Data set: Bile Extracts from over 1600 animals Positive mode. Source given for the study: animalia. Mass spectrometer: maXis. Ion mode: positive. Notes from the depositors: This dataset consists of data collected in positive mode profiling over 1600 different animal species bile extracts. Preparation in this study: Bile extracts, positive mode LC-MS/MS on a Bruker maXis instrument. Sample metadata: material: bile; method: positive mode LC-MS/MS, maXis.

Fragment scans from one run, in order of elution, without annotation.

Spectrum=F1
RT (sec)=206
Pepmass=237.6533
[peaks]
	(98.092 174)
	(112.084 878)
	(115.081 336)
	(117.073 219)
	(120.075 323)
	(127.083 330)
	(129.102 541)
	(132.091 241)
	(138.067 192)
	(139.091 174)
	(140.077 326)
	(157.102 383)
	(166.145 167)
	(169.132 184)
	(173.122 227)
	(175.111 507)
	(180.094 209)
	(181.090 231)
	(185.102 999)
	(197.125 639)
	(198.119 193)
	(199.118 974)
	(200.119 250)
	(203.108 171)
	(209.088 240)
	(219.137 268)
	(226.129 202)
	(227.114 383)

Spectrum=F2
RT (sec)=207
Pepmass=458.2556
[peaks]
	(120.077 280)
	(129.100 429)
	(136.074 705)
	(165.049 215)
	(173.124 185)
	(175.113 257)
	(181.096 537)
	(182.078 191)
	(185.098 230)
	(187.103 280)
	(195.084 212)
	(199.179 999)
	(200.178 196)
	(213.125 354)
	(215.137 330)
	(227.176 558)
	(228.133 189)
	(229.114 224)
	(229.151 690)
	(230.125 235)
	(237.127 221)
	(245.101 240)
	(245.130 285)
	(251.045 712)
	(274.188 210)
	(309.148 197)
	(437.255 283)
	(454.274 522)

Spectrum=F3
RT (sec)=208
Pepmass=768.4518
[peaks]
	(227.174 64)
	(282.142 49)
	(343.198 46)
	(395.229 59)
	(445.229 125)
	(542.280 999)
	(543.284 268)
	(544.284 53)

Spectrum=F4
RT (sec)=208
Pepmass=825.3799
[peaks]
	(120.078 209)
	(136.073 100)
	(155.081 106)
	(189.120 50)
	(226.116 202)
	(246.142 59)
	(320.122 213)
	(343.194 999)
	(344.200 158)
	(455.190 44)
	(506.262 51)

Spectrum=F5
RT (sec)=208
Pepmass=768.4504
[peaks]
	(227.173 68)
	(282.142 55)
	(395.226 55)
	(445.228 127)
	(542.280 999)
	(543.283 272)
	(544.287 54)

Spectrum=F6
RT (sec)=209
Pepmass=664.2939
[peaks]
	(120.082 290)
	(136.073 438)
	(165.052 329)
	(173.128 999)
	(174.130 123)
	(182.079 889)
	(187.109 139)
	(201.122 466)
	(215.142 209)
	(217.077 145)
	(226.116 132)
	(227.087 107)
	(265.119 227)
	(274.109 105)
	(283.126 363)
	(288.084 107)
	(303.169 105)
	(348.191 144)
	(354.169 170)
	(389.105 105)
	(389.131 112)
	(402.225 113)
	(405.215 124)
	(411.199 117)
	(570.191 105)
	(612.320 171)
	(622.039 111)
	(642.254 107)

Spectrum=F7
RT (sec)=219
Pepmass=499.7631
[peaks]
	(102.051 194)
	(120.079 517)
	(129.099 141)
	(132.098 644)
	(141.098 175)
	(167.121 170)
	(169.094 220)
	(195.111 656)
	(197.127 698)
	(215.140 139)
	(219.148 999)
	(220.148 184)
	(241.081 205)
	(243.131 713)
	(247.148 342)
	(261.141 121)
	(266.148 351)
	(298.136 254)
	(350.216 218)
	(363.196 401)
	(364.204 133)
	(367.200 179)
	(395.194 413)
	(464.247 120)
	(492.246 450)
	(493.242 131)
	(496.233 138)
	(497.277 125)

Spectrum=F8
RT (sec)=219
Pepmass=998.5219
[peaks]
	(247.144 51)
	(492.244 43)
	(655.333 187)
	(656.330 72)
	(752.384 999)
	(753.391 378)
	(754.387 117)
	(998.528 101)

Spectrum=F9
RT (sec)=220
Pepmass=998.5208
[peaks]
	(195.113 41)
	(247.144 56)
	(492.243 50)
	(655.330 185)
	(656.328 60)
	(752.382 999)
	(753.388 414)
	(754.389 101)
	(998.518 95)

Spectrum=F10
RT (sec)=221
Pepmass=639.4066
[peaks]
	(126.052 51)
	(185.093 101)
	(195.108 76)
	(199.176 108)
	(215.143 80)
	(219.131 106)
	(227.173 147)
	(282.147 53)
	(300.148 92)
	(316.185 450)
	(317.188 43)
	(413.238 999)
	(414.243 229)
	(415.226 55)

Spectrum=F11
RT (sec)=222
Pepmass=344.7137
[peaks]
	(110.064 117)
	(111.067 77)
	(120.078 130)
	(129.100 999)
	(130.105 89)
	(132.098 108)
	(136.075 86)
	(139.088 170)
	(157.089 86)
	(173.123 110)
	(177.102 99)
	(185.163 157)
	(199.113 106)
	(200.111 86)
	(201.120 406)
	(212.120 79)
	(212.139 98)
	(213.144 87)
	(226.117 168)
	(228.131 88)
	(229.116 76)
	(230.148 271)
	(244.132 140)
	(272.119 201)
	(311.154 82)
	(327.149 97)
	(327.167 134)
	(329.212 79)

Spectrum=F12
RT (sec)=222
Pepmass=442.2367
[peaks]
	(106.047 91)
	(110.068 249)
	(166.060 333)
	(173.123 93)
	(185.092 115)
	(195.107 81)
	(209.133 161)
	(215.139 121)
	(220.105 327)
	(223.148 86)
	(229.155 261)
	(233.130 83)
	(237.132 999)
	(238.130 170)
	(251.145 93)
	(261.136 90)
	(272.125 102)
	(279.142 113)
	(282.143 140)
	(290.134 266)
	(334.185 92)
	(350.218 931)
	(351.224 214)
	(369.176 208)
	(380.208 148)
	(387.182 130)
	(398.218 143)
	(426.208 206)

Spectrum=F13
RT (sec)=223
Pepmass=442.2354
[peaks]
	(106.045 85)
	(110.067 177)
	(120.079 95)
	(157.094 85)
	(166.059 280)
	(185.091 77)
	(185.164 76)
	(187.141 70)
	(209.140 105)
	(215.132 74)
	(220.105 214)
	(229.156 146)
	(237.133 999)
	(238.134 133)
	(251.148 69)
	(261.132 83)
	(279.146 82)
	(282.143 75)
	(290.131 179)
	(341.180 72)
	(350.216 666)
	(351.215 153)
	(352.223 68)
	(369.175 128)
	(380.206 152)
	(387.192 75)
	(398.213 87)
	(426.212 115)

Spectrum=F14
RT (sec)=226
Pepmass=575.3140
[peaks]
	(102.052 19)
	(126.022 33)
	(129.101 54)
	(136.072 24)
	(148.067 19)
	(155.085 25)
	(157.096 38)
	(167.091 27)
	(168.105 17)
	(173.133 30)
	(185.092 25)
	(197.128 24)
	(215.139 30)
	(229.154 21)
	(233.135 29)
	(235.118 34)
	(245.186 20)
	(250.128 18)
	(284.165 19)
	(325.161 18)
	(433.278 22)
	(449.310 33)
	(450.199 19)
	(450.301 324)
	(451.296 111)
	(452.312 18)
	(558.286 18)
	(575.314 999)

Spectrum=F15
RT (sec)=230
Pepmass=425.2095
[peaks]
	(110.072 89)
	(115.085 226)
	(120.078 574)
	(129.098 130)
	(136.072 95)
	(166.091 82)
	(172.078 89)
	(181.096 109)
	(190.083 101)
	(197.124 68)
	(198.123 254)
	(215.139 889)
	(216.142 77)
	(217.090 111)
	(217.138 79)
	(226.117 566)
	(227.121 144)
	(235.104 999)
	(236.112 180)
	(245.129 166)
	(263.057 82)
	(263.101 477)
	(264.108 103)
	(325.189 77)
	(390.237 73)
	(392.159 107)
	(410.172 146)
	(425.215 77)

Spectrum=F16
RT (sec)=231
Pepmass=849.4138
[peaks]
	(101.066 42)
	(120.080 79)
	(198.120 83)
	(215.136 532)
	(226.118 999)
	(227.120 83)
	(235.102 130)
	(263.097 167)
	(264.104 47)
	(326.166 64)
	(410.173 116)
	(423.215 73)
	(440.240 328)
	(441.257 99)
	(462.233 55)
	(462.261 93)
	(463.264 45)
	(494.256 45)
	(507.209 41)
	(635.282 81)

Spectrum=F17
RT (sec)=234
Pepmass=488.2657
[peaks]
	(110.068 51)
	(113.072 46)
	(120.080 227)
	(157.090 72)
	(157.131 999)
	(158.131 121)
	(177.097 275)
	(185.090 109)
	(185.127 324)
	(186.129 51)
	(201.123 48)
	(205.097 87)
	(212.140 68)
	(235.114 53)
	(237.132 198)
	(238.138 44)
	(242.149 167)
	(255.109 69)
	(284.152 45)
	(292.127 113)
	(324.165 115)
	(352.157 134)
	(386.200 95)
	(387.154 46)
	(387.193 98)
	(413.208 51)
	(474.233 82)
	(483.250 188)

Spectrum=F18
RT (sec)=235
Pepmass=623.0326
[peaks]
	(237.132 55)
	(269.938 41)
	(287.951 44)
	(289.949 51)
	(291.941 40)
	(331.952 134)
	(350.220 63)
	(351.960 93)
	(353.955 44)
	(393.967 233)
	(395.973 42)
	(413.975 117)
	(415.972 126)
	(455.984 193)
	(457.979 60)
	(475.994 224)
	(477.986 377)
	(478.986 49)
	(540.006 999)
	(541.008 122)
	(558.017 321)
	(623.031 943)

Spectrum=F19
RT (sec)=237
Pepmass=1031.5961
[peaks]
	(126.019 131)
	(335.230 99)
	(336.246 58)
	(337.254 101)
	(387.244 47)
	(460.255 184)
	(461.243 50)
	(462.267 999)
	(463.269 176)
	(464.273 50)
	(478.257 280)
	(479.260 79)
	(480.275 630)
	(481.280 230)
	(482.279 67)
	(494.265 55)
	(495.268 60)
	(496.268 419)
	(497.243 61)
	(497.293 110)
	(498.279 131)
	(512.259 70)
	(514.275 323)
	(514.378 135)
	(515.280 70)
	(515.379 50)
	(516.236 73)
	(516.293 65)

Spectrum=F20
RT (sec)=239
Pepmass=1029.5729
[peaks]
	(335.235 123)
	(353.245 102)
	(460.248 187)
	(461.254 62)
	(462.263 140)
	(478.258 468)
	(479.261 164)
	(480.273 100)
	(494.254 48)
	(496.271 999)
	(497.273 327)
	(498.273 106)
	(514.281 667)
	(515.288 229)
	(516.284 73)

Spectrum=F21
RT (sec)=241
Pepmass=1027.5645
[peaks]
	(208.062 64)
	(335.232 138)
	(337.246 76)
	(353.249 61)
	(458.238 86)
	(460.250 233)
	(461.243 68)
	(462.266 482)
	(463.269 127)
	(464.256 63)
	(476.246 146)
	(478.261 597)
	(479.263 188)
	(480.220 87)
	(480.273 473)
	(481.281 102)
	(494.259 209)
	(495.255 93)
	(496.194 87)
	(496.272 999)
	(497.278 305)
	(498.285 203)
	(499.278 57)
	(512.272 107)
	(513.263 67)
	(514.289 268)
	(515.287 114)
	(536.270 72)

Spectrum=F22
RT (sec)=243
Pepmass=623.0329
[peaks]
	(269.937 42)
	(287.945 46)
	(289.944 76)
	(291.936 42)
	(331.952 129)
	(333.952 42)
	(351.958 75)
	(353.953 49)
	(393.969 224)
	(413.974 141)
	(415.970 132)
	(455.987 198)
	(457.979 52)
	(475.992 196)
	(477.989 394)
	(478.984 52)
	(540.005 999)
	(541.011 140)
	(558.015 335)
	(623.031 985)

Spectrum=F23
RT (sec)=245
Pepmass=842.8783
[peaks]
	(126.021 61)
	(208.061 46)
	(339.263 83)
	(464.281 999)
	(465.284 293)
	(466.286 105)

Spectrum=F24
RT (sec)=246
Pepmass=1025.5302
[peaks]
	(126.018 81)
	(201.161 71)
	(208.065 49)
	(215.177 44)
	(339.266 131)
	(460.250 147)
	(462.267 247)
	(464.282 999)
	(465.283 263)
	(466.273 58)
	(478.262 350)
	(479.266 89)
	(480.273 90)
	(496.269 199)
	(497.278 45)
	(498.277 59)
	(514.280 97)
	(515.280 41)

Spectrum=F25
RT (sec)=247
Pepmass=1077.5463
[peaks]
	(337.250 120)
	(462.265 999)
	(463.270 298)
	(464.272 118)
	(480.275 431)
	(481.280 124)
	(482.278 50)
	(498.286 267)
	(499.290 65)
	(516.299 115)

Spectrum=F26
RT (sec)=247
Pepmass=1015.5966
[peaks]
	(337.249 147)
	(462.266 999)
	(463.270 330)
	(464.268 112)
	(480.275 347)
	(481.279 89)
	(498.287 203)
	(499.292 62)
	(516.297 60)

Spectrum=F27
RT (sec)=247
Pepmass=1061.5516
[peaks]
	(337.245 106)
	(462.265 999)
	(463.270 331)
	(464.279 308)
	(465.283 74)
	(480.274 509)
	(481.276 193)
	(482.279 68)
	(498.287 428)
	(499.286 113)
	(500.287 58)
	(516.295 176)
	(517.297 87)
	(518.304 43)
	(520.268 41)
	(538.281 196)
	(539.267 58)
	(1031.590 55)

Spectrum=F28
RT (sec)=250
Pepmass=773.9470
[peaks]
	(126.020 198)
	(337.252 199)
	(338.254 77)
	(355.263 86)
	(462.264 884)
	(463.200 45)
	(463.265 247)
	(464.266 82)
	(480.276 999)
	(481.280 240)
	(482.280 75)
	(498.288 365)
	(499.289 130)
	(500.203 49)
	(502.248 41)
	(515.314 48)
	(516.298 100)
	(520.269 544)
	(521.269 159)
	(522.273 44)
	(536.250 44)
	(538.283 276)
	(539.294 59)

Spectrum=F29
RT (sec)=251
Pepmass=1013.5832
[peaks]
	(126.021 55)
	(337.250 115)
	(460.252 82)
	(461.259 42)
	(462.265 999)
	(463.269 308)
	(464.279 553)
	(465.283 163)
	(466.279 43)
	(478.258 99)
	(480.276 719)
	(481.279 211)
	(482.282 149)
	(496.270 94)
	(498.284 314)
	(499.290 109)
	(500.295 54)
	(514.278 77)
	(516.295 135)
	(517.300 46)
	(520.268 152)
	(521.273 49)
	(522.279 58)

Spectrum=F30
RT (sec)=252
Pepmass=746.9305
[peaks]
	(126.019 74)
	(462.265 164)
	(463.268 46)
	(464.281 999)
	(465.284 290)
	(466.286 62)
	(480.276 479)
	(481.280 123)
	(482.288 136)
	(498.287 137)

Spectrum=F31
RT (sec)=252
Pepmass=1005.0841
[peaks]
	(462.267 66)
	(464.281 999)
	(465.284 768)
	(466.281 407)
	(467.283 123)
	(480.275 48)
	(482.291 355)
	(483.294 265)
	(484.293 152)
	(485.296 62)
	(498.288 55)
	(500.302 126)
	(501.305 86)
	(502.303 50)
	(1000.600 57)
	(1001.608 55)

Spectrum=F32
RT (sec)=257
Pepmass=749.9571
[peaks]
	(464.280 999)
	(465.284 300)
	(466.282 89)
	(482.291 113)

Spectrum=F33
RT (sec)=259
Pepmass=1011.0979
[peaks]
	(462.267 81)
	(464.280 999)
	(465.285 287)
	(466.284 84)
	(480.277 70)
	(482.293 395)
	(483.299 128)
	(484.294 41)
	(498.286 64)
	(500.302 150)
	(501.308 46)
	(504.274 87)
	(522.285 779)
	(523.286 220)
	(524.286 89)
	(999.609 90)
	(1000.608 58)

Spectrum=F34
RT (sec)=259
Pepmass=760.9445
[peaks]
	(462.269 55)
	(464.282 999)
	(465.284 259)
	(466.284 76)
	(482.288 125)
	(483.295 44)
	(486.264 190)
	(487.268 61)
	(504.274 215)
	(505.278 69)
	(522.285 542)
	(523.289 175)
	(524.294 44)

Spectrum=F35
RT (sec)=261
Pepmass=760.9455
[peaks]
	(464.281 999)
	(465.282 292)
	(466.286 83)
	(482.294 138)
	(486.261 230)
	(487.271 70)
	(504.274 253)
	(505.280 83)
	(522.286 540)
	(523.290 189)
	(524.282 68)

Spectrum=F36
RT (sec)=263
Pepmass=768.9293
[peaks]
	(321.259 40)
	(339.264 70)
	(464.283 999)
	(465.284 344)
	(466.286 75)
	(482.291 73)
	(486.266 67)
	(502.231 86)
	(504.273 101)
	(522.287 226)
	(523.282 56)

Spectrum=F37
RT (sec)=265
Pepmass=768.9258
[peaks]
	(201.163 49)
	(339.266 52)
	(464.281 999)
	(465.286 327)
	(466.282 100)
	(482.291 75)
	(486.257 49)
	(502.226 75)
	(504.276 90)
	(522.290 216)

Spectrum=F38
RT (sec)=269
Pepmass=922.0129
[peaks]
	(199.148 22)
	(201.141 22)
	(339.225 27)
	(340.241 21)
	(353.251 34)
	(367.224 23)
	(389.217 22)
	(390.296 36)
	(403.197 23)
	(406.229 26)
	(425.308 25)
	(464.175 24)
	(464.247 116)
	(464.284 314)
	(465.286 100)
	(466.268 21)
	(482.270 37)
	(482.293 40)
	(483.298 21)
	(504.301 23)
	(618.359 25)
	(677.969 39)
	(790.002 47)
	(922.013 999)

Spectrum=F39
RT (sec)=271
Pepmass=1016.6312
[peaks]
	(464.281 999)
	(465.285 281)
	(466.284 99)
	(482.293 219)
	(483.297 51)
	(486.266 46)
	(500.304 52)
	(504.274 87)
	(522.285 248)
	(523.292 65)

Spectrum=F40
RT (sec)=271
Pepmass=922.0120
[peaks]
	(283.191 20)
	(288.110 21)
	(371.285 20)
	(387.162 25)
	(427.241 21)
	(464.193 25)
	(464.247 105)
	(464.284 254)
	(465.272 62)
	(466.261 22)
	(482.267 44)
	(789.993 58)
	(922.016 999)

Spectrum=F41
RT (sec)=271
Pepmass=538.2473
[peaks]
	(135.058 24)
	(163.112 26)
	(254.196 29)
	(325.135 27)
	(404.235 25)
	(468.358 25)
	(502.170 31)
	(502.230 64)
	(504.224 30)
	(520.137 32)
	(520.237 265)
	(521.182 24)
	(521.251 102)
	(522.210 50)
	(522.257 29)
	(538.253 999)

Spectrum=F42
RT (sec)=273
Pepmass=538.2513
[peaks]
	(95.080 16)
	(104.090 15)
	(139.090 17)
	(147.996 21)
	(201.144 23)
	(241.200 21)
	(243.003 15)
	(265.210 15)
	(438.313 17)
	(451.551 17)
	(466.306 16)
	(502.239 69)
	(503.236 24)
	(520.243 169)
	(521.217 25)
	(521.255 40)
	(522.235 39)
	(538.250 999)

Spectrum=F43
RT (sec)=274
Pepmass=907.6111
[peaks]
	(319.243 78)
	(337.253 271)
	(338.256 60)
	(354.278 999)
	(355.281 270)
	(372.287 650)
	(373.290 175)
	(390.299 167)
	(408.310 296)
	(409.313 72)
	(464.282 515)
	(465.285 170)
	(482.281 56)

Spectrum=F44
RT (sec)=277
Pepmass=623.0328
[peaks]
	(125.990 48)
	(269.938 44)
	(287.945 48)
	(289.942 68)
	(291.934 46)
	(329.959 43)
	(331.953 115)
	(351.961 69)
	(353.953 48)
	(393.970 197)
	(413.975 150)
	(415.970 134)
	(455.987 204)
	(457.982 66)
	(475.993 217)
	(477.990 358)
	(540.006 999)
	(541.008 116)
	(558.016 334)
	(559.019 48)
	(623.031 974)

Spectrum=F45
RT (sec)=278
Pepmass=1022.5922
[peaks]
	(464.281 905)
	(465.284 304)
	(466.282 135)
	(482.289 132)
	(483.297 43)
	(486.265 191)
	(487.263 62)
	(500.304 78)
	(504.270 314)
	(505.281 104)
	(522.286 999)
	(523.290 321)
	(524.286 105)
	(544.273 93)
	(965.516 46)

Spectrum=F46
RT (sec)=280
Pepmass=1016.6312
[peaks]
	(464.281 999)
	(465.286 311)
	(466.278 64)
	(482.293 572)
	(483.297 180)
	(484.290 50)
	(500.300 315)
	(501.303 107)
	(504.278 54)
	(522.285 496)
	(523.289 117)
	(524.292 44)
	(999.606 163)
	(1000.609 82)
	(1001.612 41)

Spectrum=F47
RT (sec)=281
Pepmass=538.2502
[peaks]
	(119.087 16)
	(121.104 20)
	(123.051 69)
	(124.057 20)
	(126.022 35)
	(135.121 15)
	(147.112 15)
	(147.998 37)
	(149.130 15)
	(184.079 27)
	(199.149 20)
	(223.151 15)
	(253.197 22)
	(269.204 16)
	(297.214 17)
	(335.228 16)
	(484.246 14)
	(486.262 29)
	(502.169 19)
	(502.232 100)
	(503.230 42)
	(504.223 15)
	(505.275 17)
	(520.242 236)
	(521.189 16)
	(521.236 79)
	(522.226 21)
	(538.250 999)

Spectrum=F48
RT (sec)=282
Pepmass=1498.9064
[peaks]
	(464.196 71)
	(464.282 711)
	(465.282 200)
	(466.278 59)
	(482.190 46)
	(482.293 782)
	(483.235 78)
	(483.303 189)
	(484.297 61)
	(500.304 982)
	(501.307 183)
	(502.306 94)
	(522.276 119)
	(523.295 62)
	(981.578 41)
	(981.623 48)
	(982.590 41)
	(999.409 41)
	(999.601 999)
	(1000.493 82)
	(1000.607 611)
	(1001.478 43)
	(1001.612 303)
	(1002.603 74)
	(1021.593 84)
	(1022.596 41)

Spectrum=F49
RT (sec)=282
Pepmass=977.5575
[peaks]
	(339.267 45)
	(353.244 74)
	(426.307 58)
	(427.304 42)
	(460.251 69)
	(464.281 999)
	(465.283 179)
	(466.282 53)
	(478.261 455)
	(479.265 174)
	(480.265 59)
	(482.288 85)

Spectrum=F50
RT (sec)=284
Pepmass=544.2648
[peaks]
	(147.995 51)
	(159.113 38)
	(161.135 37)
	(171.115 41)
	(183.105 36)
	(187.141 23)
	(201.159 49)
	(202.108 26)
	(213.163 30)
	(239.161 23)
	(241.076 23)
	(321.254 30)
	(323.236 27)
	(339.263 23)
	(425.363 23)
	(464.277 43)
	(502.238 29)
	(522.257 31)
	(524.224 27)
	(525.297 29)
	(526.236 57)
	(527.273 24)
	(538.244 35)
	(542.219 36)
	(542.259 43)
	(542.293 34)
	(542.376 30)
	(544.265 999)

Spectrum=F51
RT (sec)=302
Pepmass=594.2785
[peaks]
	(147.113 11)
	(147.996 47)
	(159.085 13)
	(184.080 12)
	(199.992 17)
	(264.092 12)
	(349.288 11)
	(375.257 11)
	(493.375 11)
	(502.296 17)
	(542.295 22)
	(543.297 16)
	(553.237 19)
	(558.266 86)
	(559.261 42)
	(560.204 11)
	(560.289 17)
	(571.189 17)
	(571.254 40)
	(572.256 15)
	(576.119 21)
	(576.262 144)
	(577.205 13)
	(577.260 44)
	(578.273 27)
	(591.269 12)
	(592.242 16)
	(594.276 999)
